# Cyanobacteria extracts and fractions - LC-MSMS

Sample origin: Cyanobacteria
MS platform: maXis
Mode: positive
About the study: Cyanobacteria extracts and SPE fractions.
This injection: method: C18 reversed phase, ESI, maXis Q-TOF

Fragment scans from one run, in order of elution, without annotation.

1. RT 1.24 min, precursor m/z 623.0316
```
[331.943, 87]
[393.963, 144]
[413.970, 98]
[415.967, 93]
[455.983, 128]
[475.988, 158]
[477.986, 284]
[540.004, 768]
[558.015, 222]
[623.032, 999]
```

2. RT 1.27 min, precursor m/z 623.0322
```
[393.963, 134]
[413.971, 110]
[415.966, 90]
[455.983, 132]
[475.991, 157]
[477.985, 273]
[540.004, 731]
[541.006, 99]
[558.016, 236]
[623.032, 999]
```

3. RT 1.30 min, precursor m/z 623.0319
```
[393.963, 169]
[413.970, 97]
[415.966, 130]
[455.982, 135]
[475.990, 170]
[477.986, 310]
[540.004, 701]
[541.006, 96]
[558.015, 260]
[623.031, 999]
```

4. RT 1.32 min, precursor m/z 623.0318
```
[331.943, 91]
[393.963, 176]
[413.970, 111]
[415.966, 114]
[455.982, 146]
[475.989, 151]
[477.984, 276]
[540.003, 840]
[558.014, 258]
[623.031, 999]
```

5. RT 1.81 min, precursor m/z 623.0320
```
[331.944, 95]
[393.963, 175]
[415.966, 97]
[455.983, 137]
[475.990, 160]
[477.985, 316]
[540.004, 814]
[541.006, 106]
[558.015, 243]
[623.032, 999]
```

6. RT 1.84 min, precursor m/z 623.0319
```
[393.963, 141]
[413.970, 86]
[415.966, 109]
[455.982, 141]
[475.990, 154]
[477.984, 272]
[540.004, 768]
[541.008, 87]
[558.015, 284]
[623.032, 999]
```

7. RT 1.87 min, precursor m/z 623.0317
```
[393.963, 172]
[413.971, 101]
[415.965, 117]
[455.982, 159]
[475.989, 175]
[477.985, 320]
[540.004, 865]
[541.007, 91]
[558.014, 261]
[623.032, 999]
```

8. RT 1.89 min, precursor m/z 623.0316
```
[393.961, 164]
[413.970, 117]
[415.967, 91]
[455.983, 142]
[475.988, 162]
[477.985, 258]
[540.004, 819]
[541.008, 104]
[558.015, 266]
[623.032, 999]
```

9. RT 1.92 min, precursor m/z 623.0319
```
[331.944, 92]
[393.963, 172]
[413.970, 119]
[415.965, 106]
[455.983, 145]
[475.989, 184]
[477.985, 321]
[540.004, 799]
[558.015, 255]
[623.031, 999]
```

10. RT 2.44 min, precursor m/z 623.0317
```
[331.943, 85]
[393.962, 173]
[413.970, 116]
[415.964, 90]
[455.982, 153]
[475.989, 167]
[477.985, 320]
[540.004, 794]
[558.015, 249]
[623.032, 999]
```

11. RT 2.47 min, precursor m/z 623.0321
```
[393.964, 161]
[413.969, 107]
[415.968, 103]
[455.984, 146]
[475.991, 148]
[477.985, 279]
[540.004, 766]
[541.006, 87]
[558.014, 262]
[623.031, 999]
```

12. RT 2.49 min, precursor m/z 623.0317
```
[393.962, 143]
[413.970, 98]
[415.966, 99]
[455.983, 125]
[475.990, 168]
[477.985, 267]
[540.004, 791]
[541.006, 101]
[558.014, 248]
[623.032, 999]
```

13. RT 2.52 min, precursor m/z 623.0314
```
[393.964, 158]
[413.970, 105]
[415.966, 93]
[455.982, 128]
[475.989, 162]
[477.985, 282]
[540.004, 804]
[541.008, 91]
[558.015, 268]
[623.032, 999]
```

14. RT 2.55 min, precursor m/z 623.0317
```
[393.963, 140]
[413.970, 98]
[415.967, 91]
[455.982, 138]
[475.990, 164]
[477.985, 278]
[540.005, 749]
[541.007, 79]
[558.014, 259]
[623.032, 999]
```

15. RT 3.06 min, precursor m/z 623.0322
```
[393.964, 169]
[413.970, 100]
[415.966, 109]
[455.983, 152]
[475.990, 148]
[477.985, 268]
[540.004, 808]
[541.006, 98]
[558.016, 266]
[623.032, 999]
```

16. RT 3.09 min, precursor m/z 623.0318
```
[331.942, 98]
[393.963, 176]
[413.970, 102]
[415.966, 117]
[455.982, 156]
[475.990, 149]
[477.986, 302]
[540.004, 798]
[558.015, 247]
[623.032, 999]
```

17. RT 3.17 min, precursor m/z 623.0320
```
[393.964, 142]
[413.971, 122]
[415.966, 95]
[455.983, 140]
[475.989, 166]
[477.985, 256]
[540.005, 711]
[541.008, 82]
[558.016, 233]
[623.032, 999]
```

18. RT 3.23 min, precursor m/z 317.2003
```
[84.926, 330]
[102.939, 43]
[134.951, 36]
[162.950, 999]
[180.962, 828]
[198.975, 181]
[240.969, 53]
```

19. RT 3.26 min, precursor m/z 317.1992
```
[84.926, 314]
[102.938, 51]
[162.950, 999]
[180.963, 719]
[198.975, 247]
[240.972, 72]
```

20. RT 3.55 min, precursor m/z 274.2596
```
[88.042, 115]
[102.061, 80]
[106.056, 57]
[136.947, 36]
[152.918, 43]
[154.915, 39]
[162.950, 31]
[170.934, 57]
[256.245, 229]
[274.260, 999]
```

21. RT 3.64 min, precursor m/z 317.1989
```
[84.925, 369]
[162.950, 999]
[180.962, 706]
[198.974, 237]
[240.971, 94]
```

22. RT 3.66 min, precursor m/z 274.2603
```
[106.056, 105]
[130.977, 31]
[136.949, 38]
[152.926, 36]
[154.918, 56]
[188.942, 60]
[230.230, 51]
[256.248, 197]
[257.252, 38]
[274.261, 999]
```

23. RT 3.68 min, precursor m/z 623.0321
```
[331.942, 105]
[393.963, 184]
[413.971, 131]
[415.964, 129]
[455.982, 164]
[475.990, 186]
[477.985, 345]
[540.004, 846]
[558.015, 277]
[623.032, 999]
```

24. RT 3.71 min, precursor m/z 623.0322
```
[331.943, 109]
[393.963, 189]
[413.971, 123]
[415.965, 114]
[455.982, 195]
[475.990, 204]
[477.985, 311]
[540.004, 865]
[558.016, 290]
[623.032, 999]
```

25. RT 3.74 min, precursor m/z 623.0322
```
[331.944, 100]
[393.963, 181]
[413.969, 112]
[415.966, 103]
[455.982, 147]
[475.989, 170]
[477.985, 280]
[540.004, 805]
[558.015, 240]
[623.031, 999]
```

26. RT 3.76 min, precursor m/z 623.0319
```
[393.963, 187]
[413.971, 107]
[415.966, 98]
[455.982, 156]
[475.990, 161]
[477.985, 297]
[540.004, 751]
[541.006, 81]
[558.015, 263]
[623.031, 999]
```

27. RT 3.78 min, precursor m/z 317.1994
```
[84.925, 358]
[102.940, 32]
[119.056, 33]
[134.952, 40]
[162.950, 999]
[180.962, 854]
[198.974, 266]
[240.970, 63]
```

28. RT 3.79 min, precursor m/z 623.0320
```
[331.945, 117]
[393.963, 179]
[415.966, 115]
[455.982, 150]
[475.989, 178]
[477.986, 283]
[540.004, 835]
[541.006, 109]
[558.015, 266]
[623.031, 999]
```

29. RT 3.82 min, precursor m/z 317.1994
```
[84.926, 321]
[134.951, 47]
[162.950, 999]
[163.953, 56]
[180.962, 736]
[198.975, 195]
[240.972, 64]
```

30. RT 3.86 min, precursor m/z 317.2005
```
[84.926, 304]
[102.939, 53]
[134.952, 32]
[162.950, 999]
[180.962, 733]
[181.965, 31]
[198.975, 224]
[240.971, 74]
```

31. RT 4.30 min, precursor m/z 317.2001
```
[84.925, 296]
[102.938, 37]
[162.950, 999]
[180.962, 726]
[198.974, 191]
[240.970, 67]
```

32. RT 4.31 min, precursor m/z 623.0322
```
[331.944, 99]
[393.964, 171]
[413.971, 107]
[415.965, 95]
[455.983, 159]
[475.991, 192]
[477.986, 291]
[540.004, 858]
[558.016, 257]
[623.032, 999]
```

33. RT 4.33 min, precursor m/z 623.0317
```
[393.962, 179]
[413.970, 111]
[415.967, 101]
[455.981, 180]
[475.988, 171]
[477.984, 320]
[540.003, 874]
[541.004, 95]
[558.014, 274]
[623.031, 999]
```

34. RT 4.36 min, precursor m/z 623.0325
```
[393.963, 188]
[413.971, 122]
[415.966, 129]
[455.983, 168]
[475.990, 162]
[477.986, 321]
[540.004, 851]
[541.008, 103]
[558.015, 268]
[623.032, 999]
```

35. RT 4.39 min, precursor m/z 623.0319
```
[331.944, 113]
[393.964, 181]
[413.970, 108]
[415.964, 106]
[455.982, 179]
[475.991, 174]
[477.986, 324]
[540.004, 867]
[558.015, 266]
[623.032, 999]
```

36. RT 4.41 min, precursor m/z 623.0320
```
[331.944, 88]
[393.962, 163]
[413.970, 92]
[415.965, 111]
[455.982, 126]
[475.990, 171]
[477.985, 288]
[540.004, 821]
[558.015, 257]
[623.032, 999]
```

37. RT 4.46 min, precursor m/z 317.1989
```
[84.925, 251]
[105.036, 33]
[133.075, 36]
[134.950, 45]
[143.059, 36]
[162.950, 999]
[163.951, 43]
[180.962, 795]
[198.975, 242]
[240.971, 79]
```

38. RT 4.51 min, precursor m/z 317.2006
```
[84.926, 301]
[93.037, 32]
[105.038, 38]
[133.073, 53]
[134.952, 35]
[162.950, 999]
[175.090, 36]
[180.962, 763]
[198.973, 108]
[240.971, 68]
```

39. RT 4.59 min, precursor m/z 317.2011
```
[84.926, 283]
[107.055, 62]
[119.055, 36]
[121.072, 38]
[161.073, 55]
[162.950, 999]
[180.962, 926]
[198.975, 205]
[225.026, 43]
[240.971, 132]
```

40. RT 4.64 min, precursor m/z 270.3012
```
[100.079, 11]
[102.096, 20]
[152.920, 20]
[170.932, 23]
[184.186, 18]
[186.200, 339]
[187.203, 31]
[188.941, 11]
[270.301, 999]
```

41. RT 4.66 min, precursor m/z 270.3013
```
[102.098, 31]
[152.920, 22]
[184.184, 34]
[186.201, 345]
[187.203, 46]
[270.301, 999]
```

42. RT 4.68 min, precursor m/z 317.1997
```
[84.925, 225]
[105.038, 44]
[131.059, 41]
[152.965, 31]
[162.950, 999]
[180.962, 780]
[181.967, 32]
[198.974, 251]
[240.969, 103]
[258.983, 31]
```

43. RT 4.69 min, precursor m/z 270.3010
```
[102.096, 20]
[136.949, 13]
[152.924, 11]
[158.167, 147]
[159.171, 16]
[184.183, 16]
[186.200, 191]
[187.205, 32]
[188.945, 23]
[270.301, 999]
```

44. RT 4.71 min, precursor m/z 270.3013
```
[74.895, 11]
[102.097, 10]
[152.920, 22]
[156.150, 28]
[158.166, 265]
[159.168, 18]
[170.932, 18]
[184.185, 15]
[186.200, 98]
[270.301, 999]
```

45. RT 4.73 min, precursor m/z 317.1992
```
[84.926, 275]
[105.040, 40]
[133.073, 49]
[149.072, 36]
[159.094, 35]
[162.950, 999]
[177.067, 38]
[180.962, 608]
[198.973, 159]
[240.969, 57]
```

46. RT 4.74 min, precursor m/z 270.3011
```
[81.037, 19]
[84.928, 18]
[102.095, 28]
[152.920, 27]
[156.152, 27]
[158.167, 141]
[170.935, 18]
[186.201, 151]
[188.945, 21]
[270.301, 999]
```

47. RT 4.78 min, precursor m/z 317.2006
```
[84.926, 363]
[102.939, 50]
[105.038, 50]
[107.055, 55]
[119.057, 52]
[133.074, 67]
[162.950, 999]
[180.962, 679]
[198.975, 233]
[240.972, 86]
```

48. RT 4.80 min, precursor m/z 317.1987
```
[84.926, 317]
[93.037, 47]
[119.057, 91]
[133.073, 43]
[161.072, 69]
[162.950, 999]
[180.962, 707]
[187.090, 46]
[198.975, 378]
[240.970, 49]
```

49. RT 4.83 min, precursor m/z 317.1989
```
[84.926, 327]
[102.938, 48]
[105.039, 48]
[133.072, 46]
[143.059, 55]
[145.074, 46]
[162.950, 999]
[180.963, 680]
[198.974, 262]
[240.970, 109]
```

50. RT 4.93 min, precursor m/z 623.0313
```
[331.943, 94]
[393.962, 191]
[413.969, 122]
[415.965, 112]
[455.983, 170]
[475.989, 187]
[477.986, 344]
[540.004, 889]
[558.015, 288]
[623.031, 999]
```

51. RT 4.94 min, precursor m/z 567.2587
```
[325.123, 63]
[479.205, 66]
[524.242, 64]
[538.243, 69]
[539.263, 266]
[540.270, 102]
[549.251, 107]
[552.239, 250]
[553.240, 120]
[567.256, 999]
```

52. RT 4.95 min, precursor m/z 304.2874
```
[91.021, 936]
[92.025, 85]
[212.218, 999]
[213.220, 126]
[304.287, 827]
```

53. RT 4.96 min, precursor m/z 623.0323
```
[331.943, 98]
[393.963, 172]
[413.971, 126]
[415.966, 101]
[455.983, 156]
[475.990, 189]
[477.985, 317]
[540.004, 803]
[558.014, 247]
[623.032, 999]
```

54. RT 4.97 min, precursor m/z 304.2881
```
[91.021, 999]
[166.941, 31]
[180.961, 40]
[182.995, 32]
[212.218, 947]
[213.221, 70]
[304.288, 624]
```

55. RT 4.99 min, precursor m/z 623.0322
```
[331.945, 92]
[393.963, 163]
[413.970, 127]
[415.967, 110]
[455.983, 164]
[475.990, 178]
[477.985, 323]
[540.004, 802]
[558.016, 271]
[623.033, 999]
```

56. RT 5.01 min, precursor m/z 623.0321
```
[393.962, 205]
[413.970, 116]
[415.966, 122]
[455.983, 142]
[475.990, 190]
[477.986, 304]
[540.004, 781]
[541.007, 92]
[558.015, 280]
[623.032, 999]
```

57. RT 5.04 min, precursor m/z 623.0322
```
[393.963, 205]
[413.969, 117]
[415.966, 99]
[455.983, 167]
[475.988, 188]
[477.985, 317]
[540.004, 866]
[541.007, 99]
[558.015, 293]
[623.031, 999]
```

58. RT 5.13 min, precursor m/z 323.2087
```
[84.926, 192]
[130.974, 108]
[162.947, 94]
[164.952, 88]
[180.964, 190]
[188.951, 57]
[198.974, 91]
[206.912, 84]
[226.236, 999]
[227.237, 122]
```

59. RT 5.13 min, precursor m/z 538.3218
```
[210.068, 79]
[257.097, 67]
[284.997, 59]
[299.060, 65]
[305.206, 102]
[350.231, 133]
[359.018, 61]
[520.311, 234]
[521.312, 63]
[538.324, 999]
```

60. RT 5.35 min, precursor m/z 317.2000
```
[84.925, 257]
[102.940, 69]
[119.055, 92]
[143.061, 72]
[145.075, 68]
[159.091, 87]
[162.950, 999]
[163.952, 72]
[180.962, 823]
[198.977, 166]
```
